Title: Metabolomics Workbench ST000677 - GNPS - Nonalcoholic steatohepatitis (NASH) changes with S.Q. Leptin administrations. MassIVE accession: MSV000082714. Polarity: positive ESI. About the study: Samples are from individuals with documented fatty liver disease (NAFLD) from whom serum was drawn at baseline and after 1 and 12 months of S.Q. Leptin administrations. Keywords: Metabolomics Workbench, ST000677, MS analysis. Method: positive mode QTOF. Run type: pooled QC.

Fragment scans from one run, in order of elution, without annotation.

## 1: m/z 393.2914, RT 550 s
strong (>30%): 393.2910 151.0286 150.0256 149.0220
medium (5-30%): 281.1689 280.1648 169.0383 168.0372 167.0346 71.0869
weak (<5%): 262.1509 114.1345 113.1283 72.0930 57.0725

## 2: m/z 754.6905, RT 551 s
strong (>30%): 754.6838
medium (5-30%): 551.5037 523.4724 88.1125
weak (<5%): 719.6113 711.6078 711.5505 696.6049 695.4395 672.6459 653.6628 641.6392 577.5153 522.4416 495.4451 495.4253 481.3867 481.3619 453.3458 412.3717 184.0652 89.1183 88.0853

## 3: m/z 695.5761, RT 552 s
strong (>30%): 695.5809 580.5358
medium (5-30%): 369.3525
weak (<5%): 678.5316 579.5314 327.2484 309.2362

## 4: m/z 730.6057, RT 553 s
strong (>30%): 695.5800 369.3501
medium (5-30%): 184.0728
weak (<5%): 713.5761 713.4924 327.2332 243.2151 233.2299 189.1647 161.1312

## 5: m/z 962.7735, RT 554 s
strong (>30%): 962.7701 927.7382
medium (5-30%): 601.5168
weak (<5%): 945.7557 945.7174 904.7046 684.6188 683.6239 683.5457 663.4826 649.5122 648.5936 647.5101 645.4977 645.4618 627.5399 625.5417 625.5117 623.5004 621.4943 617.5057 599.4921 370.3579 369.3441 368.3417 367.3334 339.2911 309.2196

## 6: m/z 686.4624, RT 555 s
strong (>30%): 391.2856 279.1576
medium (5-30%): 680.6179 261.1479 205.0863 167.0339 149.0236
weak (<5%): 686.4691 430.0878 429.0852 412.3495 411.3430 408.3063 371.3617 369.3485 343.0219 113.1339

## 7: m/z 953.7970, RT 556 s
strong (>30%): 953.7932 675.6626 640.6284 279.1590
medium (5-30%): 658.6412 205.0857
weak (<5%): 918.7722 360.3530 296.1848 149.0228

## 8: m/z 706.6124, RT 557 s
strong (>30%): 369.3503
medium (5-30%): 706.6083 671.5691 367.3362
weak (<5%): 303.2295 243.2103 161.1300 147.1158

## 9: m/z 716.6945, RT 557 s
strong (>30%): 716.6904
medium (5-30%): 59.0626
weak (<5%): 714.3183 714.2636 699.5951 575.5001 433.3404

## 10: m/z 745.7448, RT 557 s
strong (>30%): 687.5639 88.1118
medium (5-30%): 710.5948 685.5823 685.4366 680.6081 679.6074 604.5305 545.4648 184.0717 88.0767
weak (<5%): 743.2189 743.1881 741.5862 728.6008 727.7248 573.4764 369.3505 185.0779 59.0635

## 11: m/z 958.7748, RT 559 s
strong (>30%): 680.6185
medium (5-30%): 301.1400

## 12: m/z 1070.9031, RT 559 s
strong (>30%): 680.6168 413.2646
weak (<5%): 663.4425

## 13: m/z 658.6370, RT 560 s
strong (>30%): 658.6441 640.6286
medium (5-30%): 360.3515
weak (<5%): 369.3474

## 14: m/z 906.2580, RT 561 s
strong (>30%): 906.2607
medium (5-30%): 429.0898 355.0710
weak (<5%): 903.3651 889.2311 651.1478 577.1287 503.1071 489.0573 415.0363 400.9904 369.1218 341.0197 295.1037 281.0510 267.0000 221.0843 207.0325 147.0651

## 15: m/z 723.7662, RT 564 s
strong (>30%): 723.7683 688.6302 663.4536 59.0629
medium (5-30%): 706.4895 636.6680 608.5696 607.3905 551.3288 495.2642 88.1130
weak (<5%): 706.6603 705.6918 664.4589 426.4005 425.4002 424.3831 369.3521 337.2763

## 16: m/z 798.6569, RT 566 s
strong (>30%): 798.6517
medium (5-30%): 575.5028 525.3930 391.2845
weak (<5%): 796.1023 780.6907 780.5251 763.6996 747.5150 713.5751 680.6177 577.5178 527.4080 520.5149 501.3978 499.3810 499.3599 408.3105 279.1582 261.1486 184.0716 167.0350 161.1316 149.0227

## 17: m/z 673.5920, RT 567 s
strong (>30%): 673.5879 369.3527
medium (5-30%): 367.3381 305.2450
weak (<5%): 503.4530 287.2660 243.2067 229.1966 175.1468 161.1301 147.1172

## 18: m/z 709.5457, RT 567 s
strong (>30%): 709.5488
medium (5-30%): 674.5905 370.3528 369.3542 341.2098
weak (<5%): 674.5388 668.2386 664.5627 664.4668 660.6830 659.6458 368.3381 367.3497 367.3322 296.2305 295.2268 277.2139 247.2318 233.2218 175.1471 147.1160 135.1171

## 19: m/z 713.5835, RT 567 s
strong (>30%): 496.4447 495.4403 468.4135 467.4081 440.3819 439.3787
medium (5-30%): 524.4751 523.4688
weak (<5%): 183.1739

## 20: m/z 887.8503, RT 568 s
strong (>30%): 887.8492 870.7270
medium (5-30%): 786.5910 782.7339 616.5009 614.4887 613.4769 590.5032 590.4772 589.4865 578.5239 576.5071 575.4993 88.1126
weak (<5%): 870.8242 819.6341 800.7602 786.6331 717.5970 615.4937 600.5045 592.5341 588.4699 577.5132 574.4833 552.5053 277.2128 184.0717

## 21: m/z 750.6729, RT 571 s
strong (>30%): 549.4875 477.3944 88.1128
medium (5-30%): 743.6089 577.5266 577.5073 575.5144 563.5100 561.4888 521.4514 505.4297 493.4257 479.4096 463.3779 453.3906 451.3770 449.3705
weak (<5%): 748.1859 733.6322 715.7267 715.6089 681.5380 533.4499 521.4708 507.4401 491.4160 491.3959 465.3970

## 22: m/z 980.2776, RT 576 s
strong (>30%): 980.2784
medium (5-30%): 503.1084 429.0890 355.0705 341.0185 281.0516 221.0842
weak (<5%): 977.1548 963.2544 725.1633 577.1224 489.0604 415.0359 400.9852 369.1224 295.1030 267.0012 207.0316 147.0652

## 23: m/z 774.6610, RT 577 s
strong (>30%): 774.6508
medium (5-30%): 551.5018 501.3905
weak (<5%): 757.5674 756.6622 756.6326 756.5693 756.5305 739.6638 715.4675 602.5212 601.5347 546.4648 494.4244 184.0715 161.1307

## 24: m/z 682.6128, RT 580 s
strong (>30%): 682.6117 369.3512
medium (5-30%): 665.5820 665.4589 297.2425
weak (<5%): 279.2341

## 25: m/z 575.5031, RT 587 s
strong (>30%): 575.4986
medium (5-30%): 280.1620 279.1576 205.0820 149.0225
weak (<5%): 339.2771 313.2794 278.2818 263.2334 239.2531 239.2321 206.0861 161.1235 150.0247 137.1297 123.1109 95.0875 69.0707

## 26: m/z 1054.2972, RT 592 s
strong (>30%): 1054.2968
medium (5-30%): 503.1068 429.0891 355.0703 281.0518
weak (<5%): 1050.9344 1037.2736 1021.2448 799.1841 577.1241 489.0555 415.0378 400.9864 369.1219 341.0179 295.1028 266.9991 221.0842 207.0318 147.0651

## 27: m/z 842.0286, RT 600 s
strong (>30%): 823.8012 806.7485 575.4841 547.4836 546.4620 543.4598 467.4050
medium (5-30%): 823.8314 540.4326 319.2222 187.1441 184.0781 184.0628

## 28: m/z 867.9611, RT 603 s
strong (>30%): 850.7830 850.7634 597.4926 580.5439 579.5383 578.5205 551.4907 523.4794 88.1138
medium (5-30%): 850.7110 850.6855 773.6325 678.5991 623.5084 612.8771 601.5271 595.4874 594.5378 594.5125 594.4932 593.4973 585.5521 576.4839 568.4300 552.5109 551.5182 263.2571

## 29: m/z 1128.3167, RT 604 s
strong (>30%): 1128.3163
medium (5-30%): 1111.2922 503.1072 429.0894 355.0702 281.0515
weak (<5%): 1124.7118 1095.2590 651.1467 577.1230 489.0533 415.0367 369.1223 341.0178 295.1036 266.9991 221.0843 207.0326 147.0654

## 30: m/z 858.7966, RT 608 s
strong (>30%): 841.7261 601.5173 599.5021 563.5018 561.4862 559.4709
medium (5-30%): 823.7125 587.5023 585.4859 575.5004 573.4865
weak (<5%): 856.0125 840.8120 589.5175 577.5138 571.4698 339.2894 337.2735 263.2379 261.2205

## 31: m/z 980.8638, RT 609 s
strong (>30%): 980.8529
medium (5-30%): 102.1275
weak (<5%): 962.7568 945.7857 927.7163 920.6796 835.7266 503.1190 429.0890 341.0203 281.0454

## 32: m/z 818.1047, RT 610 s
strong (>30%): 800.7941 800.5794 547.4609 545.4648 185.0739 184.0711
medium (5-30%): 800.7411 799.8368 799.7750 782.7333 521.4831 313.2775 186.0826 125.0006

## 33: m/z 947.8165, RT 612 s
strong (>30%): 930.7657 626.5225 625.5192 602.5236 601.5182
medium (5-30%): 944.7635 674.5223 650.5223 649.5181 648.5046 647.5056 628.5374 624.5085 623.5055 600.5101 599.5005 340.2927 339.2883 287.2377 269.2256 203.1790
weak (<5%): 912.7488 627.5342 311.2369

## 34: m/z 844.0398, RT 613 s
strong (>30%): 826.7751 793.7803 575.5093 571.4921 549.4915 547.4752 546.4601 184.0746
medium (5-30%): 264.2526

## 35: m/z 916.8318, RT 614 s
strong (>30%): 916.8231
medium (5-30%): 899.7712 605.5485 603.5292 88.1131
weak (<5%): 913.9220 898.8492 617.5104 615.4931 612.6021 601.5169 599.4957 577.5212 264.2671 59.0638

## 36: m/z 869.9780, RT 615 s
strong (>30%): 782.5819 782.5593 587.6013 550.4799 547.4426
medium (5-30%): 811.6750 811.6208 782.5298 598.5966 597.4749 595.4844 589.6093 589.5793 575.4910 574.4791 551.5119 547.5004 523.4687 313.2602 266.2733 264.2729 184.0735

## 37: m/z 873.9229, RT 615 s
strong (>30%): 856.7438 602.5191 600.5047 599.5007 578.5193 576.5040 575.5005 574.4899 573.4866
medium (5-30%): 870.9877 838.7365 601.5193 577.5167 313.2742 264.2406 263.2375 261.2217
weak (<5%): 855.7411 604.5384 550.4893 526.4706 339.2897 337.2744 319.2645 314.2782 262.2256 245.2269 239.2373

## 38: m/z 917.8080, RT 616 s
strong (>30%): 606.5495 605.5511 88.1134
medium (5-30%): 900.7674 899.8691 882.7595 616.5082 613.6138 604.5310 603.5320 602.5141
weak (<5%): 857.7102 639.4947 637.6400 618.5151 615.4979 612.6053 601.5209 577.5135 576.5026 265.2654 262.2516 89.1175

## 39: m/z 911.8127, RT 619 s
strong (>30%): 894.7545 893.8516 590.5217 589.5162
medium (5-30%): 829.7144 638.5200 631.6193 626.5264 624.5039 623.5023 614.5197 613.6119 613.5159 612.6092 612.5035 611.5037 592.5372 591.5291 578.5174 577.5197 564.5046 563.5051 287.2370 262.2511
weak (<5%): 652.5408 339.2912 269.2262 263.2554

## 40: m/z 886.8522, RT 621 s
strong (>30%): 869.7578 601.5168 599.5015 589.5163 587.5015
medium (5-30%): 851.7470 613.5176 603.5331 591.5316 575.5012
weak (<5%): 883.9504 627.5308 615.5333 577.5195 573.4853 563.5015 339.2890 337.2738 263.2365

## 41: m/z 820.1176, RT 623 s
strong (>30%): 802.8259 551.5157 523.4643
medium (5-30%): 802.7715 575.5068 523.4917 521.4512 519.4886 135.1237

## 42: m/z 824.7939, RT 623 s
strong (>30%): 579.5264 578.5232 551.4963 550.4922 525.4801 524.4757
medium (5-30%): 607.5579 577.5184 553.5121 552.5063 549.4879 523.4702 522.4576
weak (<5%): 807.7307 606.5585

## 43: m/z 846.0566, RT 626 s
strong (>30%): 828.7141 601.5174 600.4984 574.4988 550.4991 550.4743 549.4913 547.4865
medium (5-30%): 589.6292 577.5203 449.2712

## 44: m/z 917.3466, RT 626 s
strong (>30%): 917.3448 613.8911 612.8846
medium (5-30%): 614.8947 611.8794
weak (<5%): 914.4185

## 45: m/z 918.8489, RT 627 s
strong (>30%): 614.8957 613.8914
medium (5-30%): 918.8517 612.8878
weak (<5%): 615.8994

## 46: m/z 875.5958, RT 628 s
strong (>30%): 858.7617 602.5214 601.5178 578.5199 577.5167 576.5052 575.5020
medium (5-30%): 872.9939 840.7527 604.5358 603.5347 574.4900 263.2367
weak (<5%): 857.7554 580.5365 579.5327 573.4860 552.5067 340.2929 339.2889 314.2764 313.2736 265.2526 264.2403 245.2267 239.2369

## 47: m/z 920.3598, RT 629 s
strong (>30%): 920.3566 615.8982 614.8948
medium (5-30%): 613.8902
weak (<5%): 616.8989

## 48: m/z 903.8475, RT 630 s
strong (>30%): 886.7840 606.5443 605.5400 604.5315 603.5253 602.5187 601.5118
medium (5-30%): 868.7677 630.5453 629.5418 628.5328 608.5565 607.5538 600.5084 580.5249 579.5242 578.5189 577.5119
weak (<5%): 900.9288 885.7812 599.5027 340.2894 263.2348 59.0632

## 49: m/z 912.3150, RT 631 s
strong (>30%): 912.3133 894.8538
medium (5-30%): 905.7557 625.5134 614.6279 611.8815 610.8707 609.8647 608.8617 607.8545 591.5367
weak (<5%): 909.9593 909.4034 895.8104 895.7725 627.5409 615.5349 613.8998 613.5149 612.8842 611.4922 606.8466 603.5355 599.5115 565.5225 287.2369 269.2262 264.2691

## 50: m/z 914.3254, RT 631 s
strong (>30%): 914.3289
medium (5-30%): 895.8570 612.8845 611.8753 610.8743 609.8662
weak (<5%): 911.3734 897.8124 897.7621 896.8719 896.8345 631.6219 626.5013 617.5452 615.6293 615.5361 614.5202 613.8905 608.8770 608.8541 603.5266 601.5163 593.5475 592.5370 591.5326 269.2285 265.2705 264.2685

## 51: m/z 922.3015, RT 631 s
strong (>30%): 922.3010
weak (<5%): 919.3690 633.8506 625.5096 623.5109 617.9084 616.9031 615.9147 601.5259 577.5306 577.5018 575.5061
